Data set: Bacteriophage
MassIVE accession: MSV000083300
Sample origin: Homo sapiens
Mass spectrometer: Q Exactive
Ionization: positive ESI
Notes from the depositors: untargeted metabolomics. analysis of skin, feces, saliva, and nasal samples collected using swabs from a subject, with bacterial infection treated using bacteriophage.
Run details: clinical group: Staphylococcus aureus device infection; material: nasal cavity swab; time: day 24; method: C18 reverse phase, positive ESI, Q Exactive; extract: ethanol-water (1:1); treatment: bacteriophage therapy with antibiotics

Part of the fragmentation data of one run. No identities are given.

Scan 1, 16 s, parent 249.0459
[MZ 101.0082 INT 5; MZ 119.0188 INT 13; MZ 129.0031 INT 58; MZ 131.0188 INT 10; MZ 143.0188 INT 44; MZ 147.0137 INT 100; MZ 155.0188 INT 41; MZ 159.0137 INT 29; MZ 161.0294 INT 28; MZ 171.0137 INT 16; MZ 173.0294 INT 40; MZ 177.0241 INT 20; MZ 183.0136 INT 5; MZ 185.0292 INT 8; MZ 189.0242 INT 54; MZ 207.0349 INT 6; MZ 221.0506 INT 10; MZ 249.0454 INT 58]

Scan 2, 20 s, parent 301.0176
[MZ 180.9743 INT 9; MZ 198.9853 INT 100; MZ 210.9852 INT 8; MZ 216.9960 INT 27; MZ 228.9962 INT 20; MZ 240.9962 INT 6; MZ 301.0141 INT 9]

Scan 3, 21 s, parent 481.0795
[MZ 173.0294 INT 5; MZ 180.9748 INT 10; MZ 198.9856 INT 83; MZ 203.0398 INT 4; MZ 210.9845 INT 6; MZ 216.9962 INT 18; MZ 228.9972 INT 25; MZ 240.9962 INT 23; MZ 247.0064 INT 4; MZ 259.0045 INT 14; MZ 282.9983 INT 4; MZ 301.0136 INT 100; MZ 316.9911 INT 6; MZ 319.0216 INT 34; MZ 334.9991 INT 4]

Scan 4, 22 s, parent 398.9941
[MZ 180.9743 INT 13; MZ 198.9852 INT 100; MZ 210.9852 INT 7; MZ 216.9958 INT 19; MZ 219.0178 INT 5; MZ 228.9961 INT 28; MZ 240.9958 INT 21; MZ 259.0070 INT 10; MZ 301.0158 INT 65; MZ 319.0242 INT 14]

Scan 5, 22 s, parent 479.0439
[MZ 154.9422 INT 9; MZ 158.9964 INT 12; MZ 170.9962 INT 8; MZ 172.9524 INT 13; MZ 196.9527 INT 9; MZ 201.0072 INT 12; MZ 214.9630 INT 44; MZ 219.0176 INT 13; MZ 237.0284 INT 10; MZ 256.9656 INT 9; MZ 261.0282 INT 14; MZ 274.9762 INT 14; MZ 279.0388 INT 9; MZ 316.9899 INT 41; MZ 334.9969 INT 21; MZ 359.0051 INT 100; MZ 419.0243 INT 10; MZ 479.0398 INT 25]

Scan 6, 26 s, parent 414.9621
[MZ 98.9753 INT 4; MZ 154.9418 INT 7; MZ 158.9964 INT 8; MZ 170.9964 INT 7; MZ 172.9524 INT 12; MZ 189.0070 INT 4; MZ 196.9520 INT 19; MZ 214.9632 INT 79; MZ 226.9628 INT 20; MZ 232.9743 INT 7; MZ 236.9418 INT 5; MZ 244.9740 INT 24; MZ 254.9514 INT 23; MZ 256.9698 INT 8; MZ 274.9799 INT 14; MZ 316.9878 INT 100; MZ 334.9167 INT 5; MZ 334.9962 INT 85]

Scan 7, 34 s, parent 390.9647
[MZ 149.0232 INT 27; MZ 157.0836 INT 100; MZ 292.9973 INT 26; MZ 311.0094 INT 9; MZ 311.8481 INT 5]

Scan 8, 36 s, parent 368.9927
[MZ 180.8919 INT 8; MZ 191.0591 INT 37; MZ 209.0692 INT 12; MZ 261.7556 INT 9; MZ 271.0189 INT 100; MZ 289.0276 INT 54]

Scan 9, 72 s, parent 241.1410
[MZ 123.0804 INT 5; MZ 150.1636 INT 5; MZ 167.0692 INT 8; MZ 223.0945 INT 14; MZ 241.1408 INT 100]

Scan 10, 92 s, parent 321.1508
[MZ 50.3036 INT 5; MZ 52.4842 INT 5; MZ 67.5250 INT 5; MZ 79.1475 INT 6; MZ 303.1412 INT 100]

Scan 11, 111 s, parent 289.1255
[MZ 50.9054 INT 6; MZ 65.0590 INT 7; MZ 90.9356 INT 6; MZ 90.9766 INT 58; MZ 123.0437 INT 11; MZ 154.0942 INT 7; MZ 183.0219 INT 6; MZ 184.8847 INT 6; MZ 220.9345 INT 12; MZ 241.2276 INT 8; MZ 289.1252 INT 100]

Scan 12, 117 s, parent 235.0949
[MZ 56.9651 INT 12; MZ 84.9598 INT 14; MZ 169.1611 INT 6; MZ 189.0432 INT 10; MZ 235.0943 INT 100]

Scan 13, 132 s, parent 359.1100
[MZ 63.9806 INT 5; MZ 70.9291 INT 7; MZ 114.8564 INT 6; MZ 162.0285 INT 19; MZ 359.1099 INT 100]

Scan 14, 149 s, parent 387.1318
[MZ 213.0433 INT 22; MZ 231.0540 INT 100; MZ 249.0645 INT 38; MZ 254.0705 INT 4; MZ 387.1327 INT 28]

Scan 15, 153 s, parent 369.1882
[MZ 167.8576 INT 3; MZ 182.8560 INT 3; MZ 193.9269 INT 3; MZ 195.0994 INT 3; MZ 215.0584 INT 3; MZ 233.0700 INT 3; MZ 253.1045 INT 4; MZ 351.1771 INT 8; MZ 351.2146 INT 12; MZ 361.2188 INT 3; MZ 369.1870 INT 100]

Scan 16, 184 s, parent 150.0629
[MZ 105.0332 INT 23; MZ 106.0365 INT 77; MZ 150.0626 INT 100]

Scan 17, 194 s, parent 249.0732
[MZ 129.0522 INT 100; MZ 249.0739 INT 12]

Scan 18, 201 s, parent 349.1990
[MZ 95.0856 INT 2; MZ 107.0492 INT 45; MZ 121.0649 INT 2; MZ 133.0649 INT 8; MZ 145.0648 INT 8; MZ 147.0806 INT 10; MZ 171.0804 INT 2; MZ 173.0598 INT 52; MZ 187.1116 INT 4; MZ 189.1273 INT 5; MZ 207.0997 INT 3; MZ 305.1531 INT 2; MZ 349.1987 INT 100]

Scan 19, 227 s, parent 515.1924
[MZ 131.0016 INT 5; MZ 179.0014 INT 14; MZ 189.0426 INT 9; MZ 191.0588 INT 17; MZ 197.0121 INT 80; MZ 215.0226 INT 33; MZ 232.0709 INT 6; MZ 261.1097 INT 15; MZ 295.0854 INT 100; MZ 313.0961 INT 19; MZ 345.0602 INT 4; MZ 399.1119 INT 15; MZ 515.1911 INT 14]

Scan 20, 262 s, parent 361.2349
[MZ 81.0701 INT 3; MZ 93.0699 INT 4; MZ 95.0856 INT 3; MZ 107.0857 INT 3; MZ 109.1012 INT 3; MZ 111.0807 INT 3; MZ 119.0857 INT 4; MZ 121.1013 INT 4; MZ 125.0958 INT 4; MZ 131.0855 INT 3; MZ 135.1167 INT 4; MZ 145.1013 INT 3; MZ 147.1173 INT 3; MZ 149.0965 INT 2; MZ 173.1319 INT 3; MZ 179.1066 INT 3; MZ 343.2259 INT 5; MZ 361.2355 INT 100]

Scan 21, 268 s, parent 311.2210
[MZ 67.0546 INT 31; MZ 71.0494 INT 26; MZ 71.0859 INT 21; MZ 81.0700 INT 24; MZ 93.0700 INT 28; MZ 95.0855 INT 43; MZ 99.0806 INT 21; MZ 107.0854 INT 21; MZ 109.1012 INT 48; MZ 121.1010 INT 21; MZ 127.1118 INT 65; MZ 135.0205 INT 23; MZ 139.1117 INT 43; MZ 155.1066 INT 64; MZ 165.1274 INT 20; MZ 275.2005 INT 39; MZ 293.2110 INT 86; MZ 311.2195 INT 100]

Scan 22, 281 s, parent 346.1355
[MZ 56.9653 INT 15; MZ 136.9217 INT 5; MZ 154.9321 INT 19; MZ 172.9427 INT 98; MZ 190.9532 INT 100; MZ 208.9637 INT 5; MZ 323.1198 INT 13; MZ 341.1303 INT 64]

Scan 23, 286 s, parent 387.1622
[MZ 56.9653 INT 5; MZ 115.0864 INT 5; MZ 125.0959 INT 5; MZ 136.9218 INT 6; MZ 154.9322 INT 20; MZ 172.9427 INT 69; MZ 190.9532 INT 76; MZ 323.1197 INT 23; MZ 341.1305 INT 100; MZ 359.1407 INT 13; MZ 364.1459 INT 8]

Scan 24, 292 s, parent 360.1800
[MZ 95.0846 INT 5; MZ 105.0335 INT 25; MZ 106.0366 INT 4; MZ 149.0597 INT 100; MZ 150.0631 INT 59]

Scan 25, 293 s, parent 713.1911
[MZ 105.0332 INT 6; MZ 149.0597 INT 27; MZ 179.0018 INT 4; MZ 197.0120 INT 28; MZ 215.0225 INT 13; MZ 267.0540 INT 19; MZ 285.0650 INT 7; MZ 371.0804 INT 13; MZ 399.0750 INT 100; MZ 417.0855 INT 11]

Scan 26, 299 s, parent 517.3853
[MZ 71.0315 INT 5; MZ 89.0598 INT 7; MZ 105.0341 INT 6; MZ 119.0862 INT 6; MZ 275.1248 INT 26; MZ 361.1974 INT 10; MZ 517.3860 INT 100]

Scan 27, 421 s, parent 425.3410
[MZ 57.0704 INT 43; MZ 69.0702 INT 19; MZ 81.0702 INT 40; MZ 83.0856 INT 16; MZ 93.0700 INT 19; MZ 95.0854 INT 50; MZ 107.0854 INT 23; MZ 109.1012 INT 51; MZ 119.0854 INT 17; MZ 121.1013 INT 32; MZ 123.1167 INT 23; MZ 135.1166 INT 37; MZ 137.1328 INT 15; MZ 147.1168 INT 23; MZ 149.1325 INT 19; MZ 189.1638 INT 14; MZ 407.3293 INT 17; MZ 425.3365 INT 100]

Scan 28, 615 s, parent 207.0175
[MZ 115.9640 INT 100; MZ 116.9718 INT 5; MZ 133.9745 INT 43; MZ 156.9905 INT 7; MZ 165.9908 INT 9; MZ 184.0014 INT 16]

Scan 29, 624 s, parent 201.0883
[MZ 50.9166 INT 4; MZ 84.9595 INT 7; MZ 101.8500 INT 5; MZ 115.9791 INT 5; MZ 131.9742 INT 19; MZ 149.9843 INT 12; MZ 155.9742 INT 28; MZ 174.9937 INT 5; MZ 177.9562 INT 22; MZ 177.9807 INT 5; MZ 178.0021 INT 6; MZ 190.1772 INT 4; MZ 201.0878 INT 100]
